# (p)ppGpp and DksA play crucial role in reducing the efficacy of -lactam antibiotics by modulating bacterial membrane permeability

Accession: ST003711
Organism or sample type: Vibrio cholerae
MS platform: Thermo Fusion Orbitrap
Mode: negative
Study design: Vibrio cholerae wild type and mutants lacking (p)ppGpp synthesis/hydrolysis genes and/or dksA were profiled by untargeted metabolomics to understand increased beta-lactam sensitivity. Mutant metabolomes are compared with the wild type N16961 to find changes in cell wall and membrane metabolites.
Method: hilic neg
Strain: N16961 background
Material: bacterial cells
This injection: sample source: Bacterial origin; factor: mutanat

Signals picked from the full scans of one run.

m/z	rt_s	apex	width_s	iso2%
326.111	1309	4.6e3	16	-
370.991	1309	4.4e3	73	-
552.613	1311	8.3e3	74	-
554.610	1311	7.3e3	96	-
682.426	1311	5.6e3	34	-
108.021	1312	7.3e3	101	-
664.456	1312	5.8e3	39	-
534.532	1312	5.0e3	50	-
137.024	1316	5.8e3	108	-
128.959	1318	4.1e4	39	-
538.526	1318	1.0e4	53	-
169.877	1318	6.4e3	27	-
136.991	1318	4.8e3	11	-
121.039	1319	5.7e3	121	-
193.816	1321	5.0e3	34	-
528.568	1323	7.5e3	76	-
470.667	1323	7.0e3	64	-
390.295	1323	6.3e3	62	-
435.270	1323	6.1e3	137	-
828.294	1323	6.0e3	62	-
826.297	1323	5.6e3	14	-
584.533	1323	4.6e3	27	-
354.820	1325	6.2e3	80	-
542.545	1325	5.5e3	46	-
646.497	1325	4.6e3	41	-
586.529	1327	4.8e3	9	-
674.440	1328	6.5e3	41	-
486.641	1330	5.0e3	16	-
201.802	1332	8.2e3	62	-
225.186	1332	5.3e3	43	-
136.040	1334	4.4e3	20	-
682.425	1335	6.8e3	20	-
285.271	1335	4.4e3	7	-
162.839	1337	3.5e4	44	-
199.805	1337	3.3e4	67	-
594.487	1337	5.2e3	71	-
734.395	1339	6.3e3	21	-
131.071	1339	4.4e3	34	-
370.852	1341	4.8e3	55	-
140.024	1341	4.6e3	12	-
159.103	1343	4.4e3	11	-
206.879	1344	5.4e3	57	-
984.115	1344	4.8e3	11	-
164.021	1344	4.4e3	23	-
343.742	1346	5.4e3	12	-
387.276	1348	4.9e3	25	-
560.616	1348	4.4e3	16	-
552.498	1351	4.6e3	12	-
538.525	1353	1.0e4	23	-
298.752	1353	4.7e3	30	-
209.854	1355	6.0e3	39	-
243.006	1355	4.7e3	23	-
554.610	1357	5.2e3	14	-
746.346	1357	4.9e3	34	-
236.106	1360	4.9e3	12	-
468.248	1360	4.7e3	57	-
562.484	1360	4.6e3	12	-
646.443	1362	5.2e3	30	-
826.298	1362	4.8e3	32	-
117.928	1362	4.7e3	9	-
206.879	1367	5.2e3	18	-
